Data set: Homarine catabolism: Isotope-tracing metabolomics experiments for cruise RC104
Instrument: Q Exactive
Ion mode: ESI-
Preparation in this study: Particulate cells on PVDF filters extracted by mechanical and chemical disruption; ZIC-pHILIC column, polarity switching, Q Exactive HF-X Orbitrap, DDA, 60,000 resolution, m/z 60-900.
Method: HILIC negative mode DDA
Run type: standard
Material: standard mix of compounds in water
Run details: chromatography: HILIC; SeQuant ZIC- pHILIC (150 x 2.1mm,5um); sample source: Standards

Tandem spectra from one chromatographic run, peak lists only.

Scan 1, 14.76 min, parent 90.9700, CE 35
-----
x=90.9701 y=100
x=74.9895 y=10
x=50.0024 y=4
x=88.0076 y=1
-----

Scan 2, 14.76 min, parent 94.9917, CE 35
-----
x=76.9688 y=100
x=94.9918 y=87
-----

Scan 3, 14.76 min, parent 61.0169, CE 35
-----
x=60.9919 y=100
-----

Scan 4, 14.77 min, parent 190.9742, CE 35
-----
x=190.9742 y=100
x=164.9386 y=19
x=90.9701 y=8
x=150.9585 y=6
x=168.9603 y=3
x=132.9832 y=2
x=134.9810 y=2
x=108.0556 y=2
x=76.9901 y=1
x=148.9608 y=1
-----

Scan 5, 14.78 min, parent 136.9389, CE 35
-----
x=136.9390 y=100
x=93.0333 y=1
-----

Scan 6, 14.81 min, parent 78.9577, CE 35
-----
x=78.9578 y=100
x=78.9176 y=11
x=79.0289 y=2
-----

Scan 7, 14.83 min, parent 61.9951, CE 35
-----
x=61.9872 y=100
x=61.9952 y=28
x=60.9920 y=1
-----

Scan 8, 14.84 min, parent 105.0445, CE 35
-----
x=105.0446 y=100
x=64.0180 y=31
x=65.0132 y=7
x=78.0335 y=2
x=101.9235 y=2
-----

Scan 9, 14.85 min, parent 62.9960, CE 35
-----
x=62.9961 y=100
x=60.9919 y=1
-----

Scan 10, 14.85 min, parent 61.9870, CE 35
-----
x=61.9871 y=100
x=61.9952 y=27
x=60.9919 y=1
-----

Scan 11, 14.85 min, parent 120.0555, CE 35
-----
x=120.0556 y=100
x=94.9918 y=27
x=61.9871 y=5
x=65.0133 y=4
x=79.0289 y=3
x=65.0928 y=1
-----

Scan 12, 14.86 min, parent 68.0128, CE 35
-----
x=68.0129 y=100
x=50.0024 y=40
x=65.9972 y=3
-----

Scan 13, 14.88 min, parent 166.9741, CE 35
-----
x=78.9578 y=100
-----

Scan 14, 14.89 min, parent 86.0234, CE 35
-----
x=86.0235 y=100
x=78.0542 y=12
x=69.0153 y=11
-----

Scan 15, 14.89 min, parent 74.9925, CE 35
-----
x=74.9926 y=100
x=59.9661 y=1
-----

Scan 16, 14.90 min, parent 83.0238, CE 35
-----
x=83.0238 y=100
x=65.0133 y=1
x=65.9974 y=1
x=65.9466 y=1
x=67.8970 y=1
-----

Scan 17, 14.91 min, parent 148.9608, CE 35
-----
x=148.9608 y=100
x=74.9925 y=53
x=94.9918 y=3
x=106.0398 y=2
-----

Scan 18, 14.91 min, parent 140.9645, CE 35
-----
x=74.9926 y=100
x=63.9612 y=5
-----

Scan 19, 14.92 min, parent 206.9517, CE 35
-----
x=206.9521 y=100
x=132.9833 y=6
x=78.9578 y=2
x=74.9925 y=2
x=152.9826 y=1
x=126.9039 y=1
x=136.9485 y=1
x=188.9413 y=1
-----

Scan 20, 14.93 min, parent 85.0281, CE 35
-----
x=85.0282 y=100
x=72.2413 y=2
x=78.4033 y=2
x=82.2573 y=1
x=56.7965 y=1
x=57.5819 y=1
-----

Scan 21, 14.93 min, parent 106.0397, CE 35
-----
x=106.0398 y=100
x=65.0133 y=14
x=64.0180 y=12
x=102.9218 y=1
x=59.9952 y=1
x=79.0287 y=1
x=87.9240 y=1
-----

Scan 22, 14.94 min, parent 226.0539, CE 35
-----
x=156.0117 y=100
x=57.0334 y=91
x=226.0543 y=60
x=141.0008 y=31
x=152.9166 y=17
x=74.9927 y=16
x=128.9670 y=8
x=61.9871 y=7
x=92.0493 y=6
x=63.9614 y=5
-----

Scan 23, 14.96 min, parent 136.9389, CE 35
-----
x=136.9390 y=100
x=93.0332 y=2
x=79.9562 y=1
x=109.0396 y=1
-----

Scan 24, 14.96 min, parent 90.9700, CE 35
-----
x=90.9701 y=100
x=74.9895 y=10
x=50.0024 y=4
x=88.9980 y=1
x=59.9662 y=1
x=69.0675 y=1
x=69.0072 y=1
x=69.0006 y=1
-----

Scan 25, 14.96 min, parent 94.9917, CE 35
-----
x=94.9917 y=100
x=76.9688 y=96
-----

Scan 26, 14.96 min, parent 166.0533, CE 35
-----
x=166.0535 y=100
x=79.9561 y=46
x=78.9578 y=36
x=80.9638 y=4
x=124.0506 y=3
x=97.0393 y=2
x=82.0399 y=2
x=81.0445 y=1
-----

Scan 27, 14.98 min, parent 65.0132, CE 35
-----
x=65.0133 y=100
x=64.0055 y=2
x=64.9690 y=1
-----

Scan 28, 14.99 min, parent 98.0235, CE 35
-----
x=98.0235 y=100
x=81.9519 y=3
x=65.9680 y=2
-----

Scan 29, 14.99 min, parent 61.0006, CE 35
-----
x=60.9919 y=100
-----

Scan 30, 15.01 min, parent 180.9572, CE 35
-----
x=74.9925 y=100
x=140.9646 y=44
x=158.9752 y=17
x=180.9576 y=4
-----

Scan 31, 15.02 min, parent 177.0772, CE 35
-----
x=136.9390 y=100
x=150.9583 y=16
x=154.9592 y=9
x=150.0665 y=7
x=137.9398 y=6
x=177.0775 y=5
x=154.9804 y=5
x=136.9784 y=5
x=61.9872 y=4
x=135.0551 y=4
-----

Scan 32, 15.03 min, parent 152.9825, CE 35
-----
x=152.9826 y=100
x=74.9926 y=4
x=94.9918 y=2
x=134.9718 y=1
x=134.9594 y=1
x=111.0189 y=1
x=78.9578 y=1
x=127.8685 y=1
x=69.9849 y=1
x=150.9590 y=1
-----

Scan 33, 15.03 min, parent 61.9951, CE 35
-----
x=61.9872 y=100
x=61.9952 y=29
x=60.9919 y=1
-----

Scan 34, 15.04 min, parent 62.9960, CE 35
-----
x=62.9961 y=100
x=60.9919 y=1
-----

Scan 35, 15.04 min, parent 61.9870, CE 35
-----
x=61.9871 y=100
x=61.9951 y=28
x=60.9919 y=1
-----

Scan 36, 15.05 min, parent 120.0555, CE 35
-----
x=120.0556 y=100
x=94.9918 y=40
x=61.9871 y=4
x=65.0133 y=3
x=79.0289 y=3
x=105.0319 y=2
x=75.1026 y=1
-----

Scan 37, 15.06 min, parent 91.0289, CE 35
-----
x=91.0289 y=100
x=74.9895 y=42
x=50.0024 y=24
x=59.9660 y=7
x=72.9601 y=4
x=68.9887 y=4
-----

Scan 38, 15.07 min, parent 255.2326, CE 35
-----
x=255.2328 y=100
x=148.9609 y=2
x=74.9925 y=2
x=228.9330 y=2
x=172.9758 y=2
x=241.9231 y=1
x=214.9329 y=1
x=241.9108 y=1
x=215.9432 y=1
x=174.9400 y=1
-----

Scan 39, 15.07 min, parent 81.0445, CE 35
-----
x=81.0446 y=100
x=65.0133 y=17
x=64.0180 y=6
x=78.9579 y=1
x=54.9354 y=1
-----

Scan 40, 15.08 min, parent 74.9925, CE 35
-----
x=74.9926 y=100
x=59.9661 y=1
-----

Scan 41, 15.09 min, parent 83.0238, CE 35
-----
x=83.0238 y=100
x=56.0003 y=1
x=65.0132 y=1
-----

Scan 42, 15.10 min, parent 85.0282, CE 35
-----
x=85.0283 y=100
x=56.8699 y=2
x=72.6191 y=1
x=70.6669 y=1
x=67.2172 y=1
-----

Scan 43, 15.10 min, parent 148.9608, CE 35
-----
x=148.9609 y=100
x=74.9926 y=62
-----

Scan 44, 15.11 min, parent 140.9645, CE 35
-----
x=74.9925 y=100
x=63.9612 y=4
-----

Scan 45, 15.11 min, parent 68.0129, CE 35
-----
x=68.0130 y=100
x=50.0024 y=38
x=65.9973 y=3
-----

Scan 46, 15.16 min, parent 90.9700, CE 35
-----
x=90.9701 y=100
x=74.9896 y=8
x=50.0024 y=5
x=65.9654 y=1
x=65.0134 y=1
-----

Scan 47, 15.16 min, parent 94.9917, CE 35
-----
x=94.9918 y=100
x=76.9688 y=78
-----

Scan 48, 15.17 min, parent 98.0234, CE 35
-----
x=98.0235 y=100
x=70.0285 y=4
x=62.9561 y=3
x=68.8994 y=2
-----

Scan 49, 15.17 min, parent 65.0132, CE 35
-----
x=65.0133 y=100
x=64.0055 y=3
x=64.9690 y=2
-----

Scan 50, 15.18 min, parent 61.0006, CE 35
-----
x=60.9919 y=100
-----

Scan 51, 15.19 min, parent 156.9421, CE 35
-----
x=90.9701 y=100
x=93.0527 y=21
x=74.9926 y=11
x=130.0400 y=9
x=156.9433 y=5
x=133.9841 y=4
x=92.0493 y=3
x=65.0133 y=3
x=115.0290 y=3
-----

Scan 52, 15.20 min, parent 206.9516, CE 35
-----
x=206.9520 y=100
x=132.9834 y=7
x=74.9926 y=1
x=188.9411 y=1
x=126.9041 y=1
-----

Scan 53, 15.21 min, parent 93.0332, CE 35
-----
x=93.0333 y=100
x=65.0133 y=6
x=73.0102 y=4
x=65.9973 y=3
x=90.9700 y=2
x=65.0384 y=2
x=74.9895 y=1
x=66.0336 y=1
x=66.0164 y=1
x=66.0085 y=1
-----

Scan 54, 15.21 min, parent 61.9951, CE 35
-----
x=61.9872 y=100
x=61.9952 y=27
x=60.9919 y=1
-----

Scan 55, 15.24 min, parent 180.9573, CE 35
-----
x=74.9926 y=100
x=140.9645 y=42
x=158.9752 y=15
x=180.9569 y=4
-----

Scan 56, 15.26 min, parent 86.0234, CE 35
-----
x=86.0235 y=100
x=63.0785 y=12
x=77.9381 y=9
-----

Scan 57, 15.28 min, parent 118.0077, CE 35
-----
x=94.9918 y=100
x=100.9247 y=14
x=65.0133 y=12
x=64.0180 y=12
x=91.0291 y=8
x=77.0134 y=7
x=106.9492 y=4
x=58.0332 y=3
x=83.8939 y=3
x=65.9211 y=3
-----

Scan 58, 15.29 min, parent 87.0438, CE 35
-----
x=87.0439 y=100
x=81.9714 y=5
x=58.9088 y=4
-----

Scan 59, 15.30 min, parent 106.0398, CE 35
-----
x=106.0399 y=100
x=65.0133 y=16
x=64.0181 y=10
x=102.9222 y=1
x=59.9953 y=1
x=78.9928 y=1
-----

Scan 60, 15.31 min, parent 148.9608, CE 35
-----
x=148.9609 y=100
x=74.9925 y=62
x=75.9932 y=2
-----
